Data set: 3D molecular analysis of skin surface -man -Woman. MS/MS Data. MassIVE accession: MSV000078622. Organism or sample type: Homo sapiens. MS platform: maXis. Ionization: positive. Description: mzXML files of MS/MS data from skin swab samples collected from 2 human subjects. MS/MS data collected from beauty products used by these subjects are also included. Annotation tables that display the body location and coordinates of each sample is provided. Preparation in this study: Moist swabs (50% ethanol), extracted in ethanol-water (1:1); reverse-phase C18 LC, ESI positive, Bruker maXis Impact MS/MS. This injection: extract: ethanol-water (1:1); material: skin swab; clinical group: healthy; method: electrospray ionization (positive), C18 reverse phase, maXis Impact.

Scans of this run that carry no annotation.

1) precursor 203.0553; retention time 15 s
strong (>30%): 203.0513 186.0529 122.9670
medium (5-30%): 201.0600 201.0515 201.0453 200.9890 200.0393 187.0559 185.0227 184.1143 184.0438 183.0653 163.0050 162.0307 159.9917 156.0154 153.0294 149.9919 144.9920 143.9962 134.0300 132.9057 130.0941 123.1061 119.9840 116.0750 98.9864

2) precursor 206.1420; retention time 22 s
strong (>30%): 190.1391 188.1261 187.0507 180.2305 177.0333 170.1143 166.0840 165.0954 165.0085 162.0183 159.1107 146.0695 146.0443 133.0253 120.0844 108.1448 103.0751 102.0513 95.0564
medium (5-30%): 203.8150 189.1270 181.0409 162.9697 141.9594 86.9702

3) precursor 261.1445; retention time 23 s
strong (>30%): 132.1013
medium (5-30%): 259.2469 259.1103 248.0620 242.1188 233.1535 222.0216 218.0423 215.0288 207.1356 204.0929 203.0940 201.0853 189.1497 182.0868 177.9985 177.1207 171.0397 170.9954 167.0780 133.1067 133.0597 130.0694 130.0489 115.0760 113.0102 102.0533 86.0964

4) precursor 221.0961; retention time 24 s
strong (>30%): 219.1324 219.0838 219.0426 204.0907 203.0798 202.0941 201.0543 201.0091 199.0782 190.1062 185.0772 176.0919 175.0851 174.9924 173.1360 166.0840 162.0842 158.9075 158.0572 157.0739 156.0703 149.1038 138.0716 132.1012 132.0470 130.9993 130.0648 90.8982

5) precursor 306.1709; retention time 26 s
strong (>30%): 219.1329 218.9071 217.1498 204.0793 176.1817 175.0712 160.1265 147.0772 146.1152 132.0978 130.0489
medium (5-30%): 306.1711 270.1435 262.1742 251.0077 229.1173 226.9518 220.1366 220.0215 215.0317 208.9440 201.1188 199.0557 176.0681 173.1255 156.0728 145.9084 124.0842

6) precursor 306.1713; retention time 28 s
strong (>30%): 219.1315 201.1289 175.0681 147.0744 132.0984
medium (5-30%): 289.1627 272.0620 262.9806 260.1675 243.1282 242.1553 229.1104 226.9536 223.9773 222.0307 220.1434 193.0869 186.1293 176.0664 175.0952 171.0397 168.0390 160.1326 158.0782 157.0590 148.0753 143.1095 127.0615

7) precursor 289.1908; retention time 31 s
strong (>30%): 289.1906 273.2198 273.1628 272.1585 269.0080 253.1850 238.9816 228.0974 225.0658 201.1165 199.0952 192.0926 159.1033 149.0650 149.0164 142.9381 142.1232 140.1066 132.0996
medium (5-30%): 272.7584 246.0570 199.0362 161.0522

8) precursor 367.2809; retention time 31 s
strong (>30%): 367.2863 365.6925 365.2549 365.2169 357.6537 353.8961 350.1286 345.2044 327.0106 310.9109 293.1866 278.0028 275.0310 272.2558 246.0352 228.1230 220.1782 218.1760 167.0987 166.0841 160.1330 159.0782 147.0744 143.1285 132.1317 120.0802 98.0937
medium (5-30%): 365.1180

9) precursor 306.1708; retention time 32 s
strong (>30%): 288.1637 220.1353 219.1333 175.0701 147.0764
medium (5-30%): 289.1667 286.0233 270.1425 270.1371 267.1211 260.0324 258.1680 257.1425 232.9984 230.1154 201.1159 179.0328 176.0733 173.1319 161.0596 159.1093 148.9579 148.0793 139.9321 132.0992 111.9253 109.0636 91.0481

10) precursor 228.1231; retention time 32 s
strong (>30%): 226.0698 213.1099 211.0030 209.0871 189.9524 187.9799 158.9616 151.0370 144.9604 140.9912 137.0142 134.0716 120.0800 111.1162 104.0533
medium (5-30%): 211.1042 178.0409 163.9390

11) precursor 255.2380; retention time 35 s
strong (>30%): 253.1136 239.1495
medium (5-30%): 253.1693 241.1062 239.9333 237.2221 236.1382 222.1138 220.2108 219.0163 214.9853 212.9882 210.0908 207.0013 204.8536 197.0115 187.9830 166.0842 156.0755 150.0654 146.9104 120.0890

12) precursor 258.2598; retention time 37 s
strong (>30%): 243.1469 240.1522 239.1971 239.1293 232.0488 223.0431 221.1864 220.0660 219.0133 214.9823 199.1626 196.9221 186.9801 178.9345 166.9830 103.0732
medium (5-30%): 221.0295

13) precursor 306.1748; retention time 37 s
strong (>30%): 219.1312 175.0701 147.0784
medium (5-30%): 304.0224 289.2707 288.1528 261.7717 258.1427 257.9828 243.0257 229.1174 220.1332 218.9691 214.0469 201.1193 201.0600 197.1371 173.8203 173.1230 143.0214 136.9188 136.0771 135.1154 133.1172 132.1007 129.0614 102.0509

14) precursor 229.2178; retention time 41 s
strong (>30%): 215.9637 210.1049 210.0444 197.0867 193.1614 190.9605 187.8436 186.9500 157.1038 144.0991 136.0260 128.9437 125.0749 118.0821 117.9524 116.9387 107.9835 103.0751 100.9265 97.9852
medium (5-30%): 120.0823 116.0709

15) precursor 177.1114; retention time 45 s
strong (>30%): 175.1190 159.0777 158.1173 157.9995 128.9506 113.0674 112.9870 106.0750 97.0674

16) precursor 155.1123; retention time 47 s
strong (>30%): 133.0529 112.0244 110.0763
medium (5-30%): 153.1012 136.9607 136.1073 136.0191 119.0161 107.0179

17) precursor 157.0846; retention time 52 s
strong (>30%): 157.0810 141.9570 139.0742 139.0484 128.9528 128.1022 115.0568 114.0450 112.0496 109.0615 106.9889 76.9466

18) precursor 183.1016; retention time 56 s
strong (>30%): 181.1669 181.1133 181.0695 173.9751 166.9880 163.9398 162.1096 155.0700 153.0962 153.0518 146.8837 141.9565 141.0338 136.0745 131.0016 123.0776 123.0401 120.9103 113.9643 112.0370 108.0228 98.9688 98.0976 95.0525 83.0510
medium (5-30%): 165.0546 119.0834

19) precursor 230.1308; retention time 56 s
strong (>30%): 230.1276 228.1724 213.0025 211.1079 202.9806 202.0488 190.9688 186.9528 185.1693 185.1151 183.1125 168.9923 151.1105 146.9609 143.8914 131.0016 118.0843
medium (5-30%): 226.0011 187.1270

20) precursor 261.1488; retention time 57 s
strong (>30%): 246.1102 245.0915 245.0621 244.1439 244.1159 243.1592 229.1234 226.9596 226.0131 223.0668 217.9836 215.1311 211.0176 204.9247 198.1107 197.9958 185.0746 169.0104 132.1042 130.0420 84.9590
medium (5-30%): 120.9694

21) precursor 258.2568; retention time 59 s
strong (>30%): 256.0428 243.0473 239.1445 238.0501 229.2167 221.0293 205.0499 202.0346 200.9893 186.0341 177.1074 177.0042 174.0879 141.0881 134.0394 131.9006
medium (5-30%): 212.0624

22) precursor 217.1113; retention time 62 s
strong (>30%): 199.9158 199.1258 157.0813 151.9507 146.9946 140.9132
medium (5-30%): 199.9411 174.9870

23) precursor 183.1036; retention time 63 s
strong (>30%): 181.0675 179.0488 170.9511 165.0850 163.0001 159.9760 153.0936 148.0897 144.9963 141.9546 141.8574 140.9463 133.0252 129.0002 125.9824 119.0464 109.0387 97.9670 97.8808 95.0641 91.0481
medium (5-30%): 167.0960 115.0973 109.0927

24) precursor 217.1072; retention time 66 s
strong (>30%): 217.1043 215.0726 203.1564 175.0108 174.9898 159.9629 157.0889 155.0650 152.1643 125.9869
medium (5-30%): 162.1653

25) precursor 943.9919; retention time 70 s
strong (>30%): 943.9797 902.0635 848.5887 846.9547 838.0011 801.6425 725.0287 559.9382 506.9296 445.0044 383.0036 261.1573
medium (5-30%): 941.1266 850.8802 772.9691 767.3742 734.8145 713.9945 699.5612 674.7610 644.9535 610.8463 499.1807 485.5840 484.8606 411.1195
weak (<5%): 235.2217

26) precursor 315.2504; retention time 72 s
strong (>30%): 272.2654 260.9737 258.0243 237.2126 226.9625 226.0849 221.0289 212.0103 188.0210 158.9752 147.1081 136.8815 125.1306 112.9827 99.0400
medium (5-30%): 313.3016

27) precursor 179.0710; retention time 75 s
strong (>30%): 162.0614 159.9654 159.0957 159.0128 158.9601 135.0783 124.0520 123.0400 121.1445 118.0843 101.0765 96.9596

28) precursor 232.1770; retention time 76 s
strong (>30%): 230.1606 230.1274 217.9980 215.9986 202.1250 195.0661 192.9788 191.9214 190.9631 187.9935 184.1198 173.1097 117.9307 113.9684 100.9664

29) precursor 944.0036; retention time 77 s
strong (>30%): 943.9946 761.2882
medium (5-30%): 899.9420 885.6703 856.3567 851.8027 809.3290 801.1008 778.0283 730.8808 708.9826 696.9626 494.9296 459.0044 122.1454
weak (<5%): 496.9506 356.1759

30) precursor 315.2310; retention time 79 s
strong (>30%): 315.2265 255.2253 245.0124 228.9639 222.9985 178.1766 139.0767 136.9165 123.1218 114.0940
